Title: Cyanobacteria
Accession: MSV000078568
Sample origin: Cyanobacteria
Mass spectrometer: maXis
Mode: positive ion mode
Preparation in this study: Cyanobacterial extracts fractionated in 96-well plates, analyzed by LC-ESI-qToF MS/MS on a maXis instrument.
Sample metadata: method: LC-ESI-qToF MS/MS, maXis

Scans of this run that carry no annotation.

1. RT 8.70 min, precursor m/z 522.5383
strong (>30%): 270.3198 520.3224 519.3262 245.0861 233.2422 520.6012 433.8792 455.3310 520.5695 522.5361

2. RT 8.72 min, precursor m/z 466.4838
strong (>30%): 463.2844 463.2945 463.3775 463.7736 375.8557 226.9550 327.9444 383.1784 462.8053 167.1015

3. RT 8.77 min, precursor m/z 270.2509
strong (>30%): 193.1138 190.0914 146.0696 253.1826 201.0696 233.0747 232.8894 158.9613 135.0079 174.9913

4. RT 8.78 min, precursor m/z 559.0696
strong (>30%): 301.2134
medium (5-30%): 302.2158 557.3644 399.2705 419.2603 467.1552 297.0896 184.9043 344.1697 305.2531

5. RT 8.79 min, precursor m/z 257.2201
strong (>30%): 103.0794 173.1545 131.1071 153.1263 115.0721 159.0010 111.0844 187.1649 145.1223 246.1269

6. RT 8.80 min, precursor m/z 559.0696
strong (>30%): 301.2094
medium (5-30%): 302.2160 303.2132 270.0092 557.3483 557.3956 139.0819 313.2203 531.3055 301.7928

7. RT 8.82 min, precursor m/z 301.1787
strong (>30%): 258.2499 257.2445 283.1768 259.2559
medium (5-30%): 241.2574 276.2693 202.1942 154.1632 282.2802 275.2573

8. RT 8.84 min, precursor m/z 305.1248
strong (>30%): 150.0356 189.1688 262.9674 118.9715 127.0727 303.0984 158.9561 263.0900 137.1249 222.0441

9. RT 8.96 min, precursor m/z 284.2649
strong (>30%): 109.1042 169.1628 149.1424 278.7278 248.1765 282.2761 125.1331 230.1767 265.2518 175.1415

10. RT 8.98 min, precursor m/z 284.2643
strong (>30%): 282.2846 80.9332 236.1776 267.2082 251.2611 259.8946 83.0467 201.0921 209.1859 170.0282

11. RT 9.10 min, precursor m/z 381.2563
strong (>30%): 109.1020 379.1831 205.1104 337.7285 239.2345 364.2790 158.9685 264.9392 126.9963 323.1912

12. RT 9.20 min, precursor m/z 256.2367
strong (>30%): 239.2561 104.9060 240.2680 111.1179 97.0843 199.1185 227.9263 191.0642 213.9292 182.1865

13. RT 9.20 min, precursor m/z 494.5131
strong (>30%): 242.2804 288.9381 356.9326 359.2258 463.3042 419.2838 268.3017 491.5221 456.1209 208.9783

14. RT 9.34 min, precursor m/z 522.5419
strong (>30%): 270.3183 123.1199 455.2679 177.1149 518.7645 520.4180 273.2364 458.9546 481.5034 312.3089

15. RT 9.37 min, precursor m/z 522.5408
strong (>30%): 388.9300 385.2464 388.9911 456.2687 480.2555 327.9348 270.3171 520.5706 226.9559 419.1580

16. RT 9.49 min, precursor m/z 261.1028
strong (>30%): 259.0753 170.9999 187.1296 259.1443 189.8644 187.0534 207.8726 259.1081 259.2845 147.0813

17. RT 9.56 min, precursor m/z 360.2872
strong (>30%): 105.0713 158.9638 226.9532 291.9673 149.0248 237.1389 103.0537
medium (5-30%): 171.1355 103.0759 104.0681

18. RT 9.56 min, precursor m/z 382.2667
strong (>30%): 336.1510 315.9103 134.0226 175.9509 243.9035 287.1253 235.1086 310.1470 219.7963 156.9454

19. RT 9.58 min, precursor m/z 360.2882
strong (>30%): 226.9518 122.0970 105.0710 123.1045 158.9629 317.2624 289.7678
medium (5-30%): 106.0755 207.1159 288.9283

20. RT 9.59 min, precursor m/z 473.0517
strong (>30%): 471.1034 172.1148
medium (5-30%): 116.0533 286.0392 470.2695 451.2501 471.3087 232.1307 149.0280 283.1097

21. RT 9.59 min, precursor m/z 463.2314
strong (>30%): 242.2836 422.1129 224.0707 290.1134 383.3081 226.9513 314.8391 461.1871 385.2327 395.1022

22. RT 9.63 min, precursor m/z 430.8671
strong (>30%): 226.9514 429.3181
medium (5-30%): 227.0733 429.2490 123.1154 288.9146 202.9047 362.9210 428.2336 367.1517

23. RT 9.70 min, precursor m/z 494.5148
strong (>30%): 226.9515 362.9392 492.5467 426.9540 492.6837 270.3131
medium (5-30%): 290.8011 381.1728 491.5356 212.8593

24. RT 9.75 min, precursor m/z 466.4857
strong (>30%): 463.7779 463.2781 464.3017
medium (5-30%): 398.7285 158.9684 265.9563 244.9789 359.2177 242.2838 428.8431

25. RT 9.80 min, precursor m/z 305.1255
strong (>30%): 303.1523 303.1197 185.1614 282.0829 169.9841 303.1775 145.9637 265.8599 303.0562 250.8953

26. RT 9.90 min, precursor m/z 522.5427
strong (>30%): 270.3124 488.3262 520.5735 252.8754 519.2906 139.0745 177.1186 456.8558 276.1509
medium (5-30%): 514.1121

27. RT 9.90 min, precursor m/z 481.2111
strong (>30%): 479.2517 313.1630 285.1614 474.2808 229.2435 452.2169 309.1965 184.1088 411.8595 445.7951

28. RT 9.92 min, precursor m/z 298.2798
strong (>30%): 275.9358 184.8907 252.1896 283.1765 252.8805 66.0832 241.7593 242.2422 158.1559 175.0957

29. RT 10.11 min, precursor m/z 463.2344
strong (>30%): 226.9503 461.2873 460.7670 226.9866 393.2166 126.0692 189.0476 437.8485 144.0726 255.0659

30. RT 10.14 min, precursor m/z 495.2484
strong (>30%): 226.9537 362.9221
medium (5-30%): 492.5518 158.9662 359.6513 294.9456 493.3000 451.8362 459.2473 428.4926
